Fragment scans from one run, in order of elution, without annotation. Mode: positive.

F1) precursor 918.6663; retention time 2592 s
249.162 2
373.392 1
621.531 2
643.520 2
669.548 3
670.410 1
867.663 1
881.663 3
885.703 2
886.799 1
899.111 14
899.720 100
900.630 55
901.642 9

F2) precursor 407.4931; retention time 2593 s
169.120 2
360.390 100
361.431 27
362.402 3
389.334 1
405.348 1

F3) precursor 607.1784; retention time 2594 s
133.156 11
177.114 11
221.188 19
273.799 14
341.313 13
355.963 27
377.727 19
385.399 11
400.011 10
472.349 21
480.939 100
563.051 13
584.983 21
591.388 16

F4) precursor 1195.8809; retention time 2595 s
265.228 65
309.236 58
341.232 49
385.243 100
397.484 41
485.347 40
529.358 41
573.341 75
617.440 45
749.562 54
976.909 40
1063.516 53
1108.157 45
1151.935 81

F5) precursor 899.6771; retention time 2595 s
231.090 3
249.035 21
453.405 2
585.505 3
603.548 5
621.400 2
731.570 3
865.745 2
867.100 4
867.731 42
868.811 9
879.481 3
881.601 100
882.726 20

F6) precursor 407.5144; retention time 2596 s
169.056 2
360.328 100
361.388 22
388.837 1

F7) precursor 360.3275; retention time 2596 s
315.183 76
343.162 100
345.635 39

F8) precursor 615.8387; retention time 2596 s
251.793 6
273.867 7
295.773 7
341.202 5
356.019 9
377.809 6
399.986 8
481.084 33
482.043 8
562.932 6
585.182 7
599.244 5
606.932 100
607.669 68

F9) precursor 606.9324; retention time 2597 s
177.207 15
229.786 30
273.802 17
295.790 12
341.351 17
355.713 29
377.935 28
385.377 14
399.751 14
472.505 33
480.895 100
563.157 23
584.904 20
591.460 16

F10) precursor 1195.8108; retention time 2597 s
309.193 80
341.298 85
353.185 66
385.233 88
441.249 65
485.390 71
529.289 80
573.494 62
617.593 53
661.498 74
705.305 50
943.719 100
1107.794 74
1151.962 82

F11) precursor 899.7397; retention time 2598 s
217.114 2
231.183 3
249.182 22
453.345 2
585.514 3
603.469 5
731.748 2
865.814 2
867.614 47
868.686 9
879.634 4
881.580 100
882.690 21

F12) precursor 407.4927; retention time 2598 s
169.073 1
360.356 100
361.398 24
362.426 3
405.784 1

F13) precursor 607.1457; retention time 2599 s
177.171 9
221.156 12
251.716 15
333.829 14
341.260 13
355.830 23
377.707 13
385.220 14
399.873 8
472.461 20
481.019 100
562.809 14
585.233 18
591.311 11

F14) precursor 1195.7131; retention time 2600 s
265.296 51
309.312 98
341.213 79
385.456 87
397.375 52
441.329 100
485.363 67
573.410 98
617.461 52
705.532 89
881.624 51
943.575 92
1107.896 55
1151.766 55

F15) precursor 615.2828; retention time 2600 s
177.229 6
221.123 6
251.777 9
334.025 6
356.017 12
377.769 10
385.285 7
400.001 13
421.815 6
481.085 60
562.977 8
585.172 7
607.006 100
607.705 42

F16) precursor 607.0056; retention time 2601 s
133.164 14
177.193 15
221.235 16
229.749 13
243.201 14
265.279 15
341.350 14
355.804 34
377.885 19
421.849 16
472.303 23
480.952 100
563.165 18
591.506 14

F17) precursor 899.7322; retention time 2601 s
231.006 3
249.085 25
453.368 2
585.378 1
603.448 4
621.248 2
731.717 3
787.680 1
865.652 1
867.588 45
868.732 12
879.627 4
881.617 100
882.769 20

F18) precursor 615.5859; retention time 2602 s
251.804 6
273.728 6
295.940 6
356.050 8
377.830 7
385.325 6
400.003 7
481.085 45
482.034 5
562.917 5
563.740 5
585.221 7
606.932 100
607.720 44

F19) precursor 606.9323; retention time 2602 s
229.777 20
251.866 13
265.195 12
273.755 12
333.725 12
341.334 10
355.865 22
378.073 24
385.301 8
399.720 12
472.730 12
481.022 100
584.991 14
591.461 13

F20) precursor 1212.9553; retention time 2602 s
309.316 8
341.299 5
353.272 4
385.345 6
441.214 5
485.368 4
529.351 6
705.487 4
749.495 4
943.683 4
1193.914 6
1195.292 19
1195.898 100
1196.808 66

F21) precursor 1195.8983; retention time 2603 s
309.346 97
341.416 60
353.292 100
385.325 57
397.199 45
441.330 81
485.320 51
529.264 58
573.432 83
617.501 72
943.597 81
1107.905 60
1109.037 53
1151.705 45

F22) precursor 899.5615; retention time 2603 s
217.131 1
231.074 2
249.095 25
585.490 1
603.380 5
621.442 2
731.575 2
865.600 3
867.684 53
868.777 11
879.472 5
881.082 11
881.735 100
882.713 21

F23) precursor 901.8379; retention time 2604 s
231.083 3
249.028 21
603.540 4
651.820 2
733.749 2
850.631 2
867.633 5
869.196 14
869.801 30
870.688 15
881.670 12
883.588 100
884.621 39
899.785 3

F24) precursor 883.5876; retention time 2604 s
217.092 7
231.066 14
249.072 100
435.357 8
449.452 11
529.328 58
530.450 7
585.401 53
586.500 15
603.391 32
604.314 6
849.632 21
850.585 17
851.713 7

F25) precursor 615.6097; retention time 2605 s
251.813 7
273.697 5
295.801 5
341.369 5
356.061 8
377.918 10
385.330 5
400.079 6
421.756 5
481.067 37
562.982 5
585.208 7
606.933 100
607.707 43

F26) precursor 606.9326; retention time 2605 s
221.219 13
251.772 17
265.208 10
295.720 8
341.266 12
355.884 23
377.816 17
385.210 12
472.568 23
481.035 100
562.885 16
563.553 12
585.123 12
591.429 18

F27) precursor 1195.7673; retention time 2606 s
309.171 65
341.293 48
385.365 100
397.148 40
399.458 38
529.389 69
573.280 57
617.443 59
749.718 33
943.488 81
976.081 35
1063.933 58
1107.720 53
1151.808 77

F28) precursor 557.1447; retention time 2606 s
133.077 12
265.239 13
285.306 11
305.771 14
327.724 29
328.742 12
349.876 23
371.707 15
450.371 29
459.051 100
459.909 17
513.108 18
535.216 22
547.267 11

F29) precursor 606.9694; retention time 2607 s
133.143 18
221.221 15
251.834 21
273.782 13
295.804 12
341.324 12
356.066 29
377.937 14
385.297 11
472.577 26
481.038 100
563.653 13
585.069 20
591.599 11

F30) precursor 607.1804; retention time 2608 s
133.176 10
177.187 12
221.276 23
251.794 23
295.938 13
333.867 13
341.326 9
355.836 20
377.936 21
472.393 27
481.007 100
562.855 13
585.328 16
591.522 20

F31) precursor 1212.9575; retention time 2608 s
265.287 4
309.338 6
341.256 5
353.328 5
385.271 8
397.335 5
529.426 5
617.357 5
661.345 6
943.639 6
1193.888 15
1195.217 21
1195.877 100
1196.854 67

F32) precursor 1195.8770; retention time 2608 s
265.304 70
341.348 61
353.364 68
385.387 64
441.362 46
485.358 66
529.349 100
573.438 87
661.286 52
749.689 76
943.709 90
1019.952 77
1107.717 53
1151.643 55

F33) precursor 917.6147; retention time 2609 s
249.160 2
621.507 3
637.430 2
643.431 3
669.647 3
867.600 1
881.677 2
885.545 5
886.612 3
896.980 3
897.762 10
899.586 100
900.657 31
915.734 2

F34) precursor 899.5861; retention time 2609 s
231.162 5
249.087 25
453.493 3
583.466 2
585.500 4
603.484 5
621.448 2
865.741 5
867.142 8
867.774 44
868.835 6
879.717 11
881.587 100
882.583 18

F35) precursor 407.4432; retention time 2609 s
360.357 100
361.373 23
362.375 4
389.282 1
405.281 1

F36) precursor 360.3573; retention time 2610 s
330.180 100
333.026 55
342.210 29
343.198 73

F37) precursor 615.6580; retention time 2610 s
229.818 6
251.778 7
273.742 6
295.810 6
356.016 8
378.075 9
399.911 7
421.928 6
481.036 37
563.386 9
585.192 6
606.168 19
607.018 100
607.665 46

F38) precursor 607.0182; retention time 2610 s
221.229 21
295.786 12
309.223 9
333.913 13
341.333 10
377.262 10
378.016 19
385.385 14
399.916 9
472.507 29
480.989 100
563.026 21
585.594 10
591.579 11

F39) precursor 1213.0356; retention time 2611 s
265.284 6
309.252 6
341.367 5
353.409 6
385.263 7
485.370 6
529.448 4
573.500 5
617.297 5
1107.984 4
1193.747 18
1194.991 14
1195.857 100
1196.895 61

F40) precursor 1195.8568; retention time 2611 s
265.217 62
309.082 61
485.313 49
529.473 61
561.465 46
573.181 61
617.341 100
661.379 54
737.399 59
837.772 55
931.592 68
943.778 63
1019.684 55
1151.202 49

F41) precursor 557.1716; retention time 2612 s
133.114 15
199.204 16
221.261 24
251.801 28
273.739 13
285.322 13
327.834 32
329.229 15
349.823 19
371.870 24
450.511 29
458.805 100
459.548 31
512.988 14

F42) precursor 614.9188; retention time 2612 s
229.809 9
273.792 12
295.781 11
317.805 9
355.969 13
378.000 18
385.296 8
399.862 9
481.097 68
563.217 15
585.333 11
598.735 10
606.138 29
607.178 100

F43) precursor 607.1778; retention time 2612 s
221.187 19
229.755 15
243.247 6
251.802 19
265.187 6
355.703 13
377.848 24
385.307 9
472.481 17
480.972 100
561.796 5
562.947 9
585.240 14
591.533 11

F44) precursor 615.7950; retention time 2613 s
221.240 3
273.768 6
295.922 4
355.785 4
378.042 6
421.907 4
481.118 26
482.083 4
563.209 6
584.952 3
598.295 3
606.141 21
607.164 100
608.201 8

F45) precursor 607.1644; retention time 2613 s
177.205 10
221.253 11
243.274 10
251.771 25
273.851 12
333.853 13
356.134 15
377.677 21
385.177 12
400.060 10
472.369 32
480.982 100
562.875 14
585.229 13

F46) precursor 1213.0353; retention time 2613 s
309.232 7
341.324 5
353.285 5
385.336 8
397.231 4
441.395 4
485.408 5
573.386 5
617.377 4
943.608 5
1193.788 23
1194.888 16
1195.788 100
1196.735 52

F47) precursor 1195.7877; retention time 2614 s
309.056 58
353.331 83
385.360 38
397.402 100
529.437 90
617.371 75
661.427 47
749.512 59
793.665 43
913.355 63
925.619 39
943.791 34
1107.833 54
1152.617 59

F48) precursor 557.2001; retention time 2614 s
177.124 11
221.078 16
251.764 24
273.702 11
285.202 14
295.684 9
305.858 12
327.751 28
349.971 22
371.842 14
450.348 28
459.038 100
513.139 19
535.181 14

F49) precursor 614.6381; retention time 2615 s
221.158 11
229.921 9
251.729 18
273.837 15
295.691 12
333.854 9
341.250 11
355.929 15
472.246 10
481.038 99
585.313 13
598.659 11
606.100 47
607.095 100

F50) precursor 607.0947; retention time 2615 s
199.205 9
251.863 25
265.246 9
295.841 12
333.866 11
353.268 6
377.870 13
472.297 7
480.965 100
508.728 8
562.987 11
564.100 8
585.030 7
591.670 10

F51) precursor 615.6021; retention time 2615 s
221.257 6
251.747 9
273.941 7
341.326 6
355.957 9
377.802 7
385.357 7
399.760 6
481.099 52
482.017 7
585.302 7
606.195 59
607.012 100
607.654 48

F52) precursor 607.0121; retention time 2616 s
133.159 8
199.215 8
221.272 14
273.926 12
355.771 17
377.026 7
377.911 11
385.341 8
472.367 15
481.012 100
481.944 10
563.157 13
585.120 13
591.518 9

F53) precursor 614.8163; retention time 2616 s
251.777 12
273.701 15
295.869 15
356.099 14
378.021 22
385.227 12
399.941 14
421.933 12
481.065 100
585.258 12
598.734 12
606.030 59
606.958 87
607.617 21

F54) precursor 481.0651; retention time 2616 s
133.090 12
177.095 6
199.253 6
229.840 16
265.317 5
273.788 12
309.305 4
353.226 4
362.387 4
428.517 8
436.851 6
450.690 4
458.957 9
472.552 100

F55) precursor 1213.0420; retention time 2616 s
265.247 5
309.296 6
385.321 6
397.275 6
441.336 5
485.468 5
529.416 5
573.287 6
617.362 5
661.410 5
1193.736 42
1194.839 23
1195.827 100
1196.867 59

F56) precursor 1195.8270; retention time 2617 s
341.347 33
353.277 33
385.282 32
397.333 51
441.325 48
485.215 66
529.391 60
573.464 34
617.380 56
943.366 100
1149.957 36
1151.856 37
1176.100 50
1193.012 33

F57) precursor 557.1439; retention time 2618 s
133.175 10
243.161 12
251.741 17
273.725 15
285.339 10
305.746 14
327.771 28
329.374 11
349.747 16
371.918 21
450.373 30
458.913 100
512.983 18
534.987 15

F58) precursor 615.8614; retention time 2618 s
229.883 3
251.806 4
295.809 3
355.679 3
378.072 7
399.702 4
422.048 3
481.085 26
482.066 5
563.188 6
598.835 4
606.151 49
607.178 100
608.210 9

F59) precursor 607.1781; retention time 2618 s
133.115 9
177.089 11
221.204 14
251.777 27
333.822 11
355.953 17
377.988 17
472.453 21
481.037 100
481.891 9
562.162 9
563.250 12
584.849 14
591.474 12

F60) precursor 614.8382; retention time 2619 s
221.268 9
251.783 12
295.832 10
355.971 17
377.857 11
385.356 8
399.739 12
422.015 12
481.068 93
563.191 15
585.010 9
598.681 12
606.133 90
607.114 100

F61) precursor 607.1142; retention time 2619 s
133.090 9
177.192 12
221.180 21
229.858 14
265.302 9
273.770 11
354.656 7
377.080 10
472.436 21
480.952 100
562.818 10
584.278 12
585.149 9
591.546 11

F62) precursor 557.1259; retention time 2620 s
133.104 17
177.177 18
221.160 22
251.774 21
273.741 24
305.885 22
327.854 47
329.163 15
349.916 32
371.677 16
450.304 36
458.823 100
513.066 27
535.140 19

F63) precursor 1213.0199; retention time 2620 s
309.331 7
353.295 6
385.324 7
397.381 6
441.337 5
485.477 5
529.411 6
573.228 6
617.529 5
749.556 4
1193.702 69
1194.771 38
1195.812 100
1196.855 43

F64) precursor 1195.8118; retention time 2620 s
309.294 59
341.423 57
353.412 85
395.213 61
397.389 56
441.356 66
573.392 100
617.452 66
661.412 58
749.421 67
793.603 52
794.581 46
943.630 58
1105.810 68

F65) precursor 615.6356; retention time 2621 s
229.768 5
251.751 5
273.734 7
295.860 7
355.722 4
377.978 9
399.888 5
481.141 40
482.056 6
563.214 7
598.653 4
606.131 89
607.131 100
608.238 8

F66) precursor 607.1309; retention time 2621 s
133.051 8
177.173 11
221.143 21
243.271 9
273.755 20
309.232 7
355.902 10
377.064 11
377.831 8
472.389 22
481.017 100
563.065 10
584.161 8
584.992 9

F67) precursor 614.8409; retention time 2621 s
221.256 7
229.816 8
273.844 12
295.837 8
317.816 7
355.942 8
377.992 12
399.963 8
481.078 67
563.135 11
585.197 9
598.744 9
606.152 100
607.152 65

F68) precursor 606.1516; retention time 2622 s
133.133 10
177.105 10
221.066 23
251.802 18
265.249 10
273.719 7
355.194 8
356.016 10
399.912 8
472.425 24
480.944 100
561.822 18
562.821 8
584.104 15

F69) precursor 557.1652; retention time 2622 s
177.130 16
221.242 17
265.241 10
273.735 14
285.219 13
305.730 14
327.910 35
329.285 14
349.930 26
371.761 17
450.336 15
458.977 100
513.081 21
535.157 15

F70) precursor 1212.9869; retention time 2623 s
309.219 6
353.325 7
397.401 6
485.397 8
529.422 8
573.405 6
617.377 7
705.443 7
749.408 5
943.656 6
1193.797 98
1194.760 55
1195.873 100
1196.786 49

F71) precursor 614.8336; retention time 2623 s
229.753 7
265.221 7
273.828 7
356.000 9
377.092 6
378.030 8
399.896 6
481.079 54
482.121 5
563.272 8
584.907 5
597.832 5
606.094 100
607.175 48

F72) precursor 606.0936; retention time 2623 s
177.157 10
199.121 8
221.276 15
265.234 8
273.827 11
295.766 10
355.747 10
376.676 8
398.838 11
472.494 26
481.028 100
561.848 9
562.993 8
585.110 11

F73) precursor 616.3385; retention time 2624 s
221.140 3
229.841 3
251.731 3
273.821 4
295.793 4
377.823 3
399.930 3
472.534 3
480.836 16
563.707 3
597.775 3
606.232 100
607.244 90
608.657 3

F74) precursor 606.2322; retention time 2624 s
133.157 12
177.171 16
221.245 17
251.815 21
265.161 10
355.017 13
356.048 13
421.053 8
472.465 30
481.037 100
482.031 9
562.261 14
563.256 13
584.110 8

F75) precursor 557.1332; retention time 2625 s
133.068 14
177.154 8
221.256 12
265.295 9
273.764 15
285.284 8
305.805 14
327.882 24
349.737 16
372.049 9
450.452 29
459.011 100
513.096 14
534.877 15

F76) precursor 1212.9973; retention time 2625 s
265.101 5
309.302 5
353.257 7
397.286 7
441.352 5
485.509 5
529.377 6
573.425 7
705.442 6
943.661 5
1193.795 100
1194.829 51
1195.907 86
1196.824 34

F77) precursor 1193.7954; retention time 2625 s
265.226 65
293.272 60
381.436 78
441.369 100
529.495 84
573.253 78
603.456 55
621.680 42
691.397 64
841.284 45
943.598 59
1061.463 53
1105.741 70
1149.703 61

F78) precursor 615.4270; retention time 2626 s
221.130 4
251.802 5
295.786 5
356.050 3
400.006 4
481.115 32
482.046 3
562.819 4
585.188 4
597.738 3
598.692 3
606.189 100
607.012 32
607.695 15

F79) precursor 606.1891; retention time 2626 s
133.109 8
177.157 9
199.113 5
221.182 20
265.231 7
273.797 16
355.116 7
376.814 14
377.956 6
398.915 7
472.456 24
481.019 100
562.141 10
584.252 9

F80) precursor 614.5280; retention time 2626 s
177.226 9
221.214 9
251.783 13
273.857 14
295.824 13
317.762 8
377.776 9
398.969 10
399.963 9
472.549 9
481.022 88
482.112 9
605.985 100
606.752 61

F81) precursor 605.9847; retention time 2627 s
133.140 10
177.098 9
221.266 15
243.148 6
309.292 9
377.097 12
398.727 9
421.107 7
472.451 40
481.011 100
481.963 6
562.260 10
564.595 7
583.817 9

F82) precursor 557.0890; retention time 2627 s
177.216 12
221.201 22
229.828 14
273.728 15
285.267 14
305.921 20
327.707 31
329.390 12
349.932 27
371.794 22
450.392 37
459.011 100
512.909 15
535.098 15

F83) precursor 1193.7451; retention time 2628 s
295.140 46
309.165 67
353.091 44
383.442 41
441.439 40
557.332 52
573.565 54
661.448 68
705.566 50
841.722 53
943.583 100
1105.799 53
1149.704 65
1190.859 47

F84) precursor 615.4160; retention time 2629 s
273.886 4
356.061 3
377.016 3
377.985 4
400.121 3
420.995 3
472.288 3
481.100 31
482.089 5
563.181 3
585.182 3
606.237 100
607.049 27
607.665 11

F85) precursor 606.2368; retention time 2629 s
221.240 24
229.836 20
243.281 9
273.781 19
295.779 11
339.189 9
353.239 8
354.938 10
376.822 10
383.397 10
472.493 38
480.960 100
562.067 16
583.984 10

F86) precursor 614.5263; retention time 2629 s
177.135 6
221.252 7
273.779 12
295.775 11
354.976 6
376.794 7
377.738 6
398.800 7
481.032 69
562.803 6
584.220 8
598.317 7
605.980 100
606.720 54

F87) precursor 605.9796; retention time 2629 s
177.079 9
221.266 14
229.750 10
251.788 12
273.828 17
295.863 9
354.808 10
376.908 9
383.463 7
398.764 9
472.473 22
480.938 100
562.115 14
584.102 9

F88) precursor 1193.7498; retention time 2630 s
265.227 60
309.263 28
353.357 64
485.392 100
617.434 52
749.666 45
779.411 35
885.536 29
943.758 53
973.832 40
1061.818 39
1105.830 100
1149.743 51
1175.461 32

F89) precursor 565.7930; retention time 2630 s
235.207 3
251.861 3
273.805 3
309.359 3
327.692 3
350.016 4
371.916 3
393.979 2
459.086 13
513.040 3
547.474 5
548.619 4
557.087 100
558.085 10

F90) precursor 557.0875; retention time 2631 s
177.203 11
221.234 28
229.806 22
251.788 17
273.805 18
305.792 22
327.932 29
329.339 12
349.852 18
371.827 12
450.469 44
458.831 100
513.089 15
534.928 15

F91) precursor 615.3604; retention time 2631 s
221.233 3
229.887 3
273.872 4
317.846 2
377.009 3
378.130 2
399.008 3
472.186 2
480.855 15
481.581 12
562.218 3
584.296 3
606.201 100
607.226 25

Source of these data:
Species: Halalkaliarchaeum desulfuricum
Mass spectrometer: LTQ XL
Study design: Intact polar lipids of halo(alkali)philic archaea from hypersaline lakes were profiled, one run per strain. The design is a survey of lipid composition across species, with no experimental treatment.
This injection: setting: hypersaline lake isolate; material: archaeal biomass lipid extract
Title: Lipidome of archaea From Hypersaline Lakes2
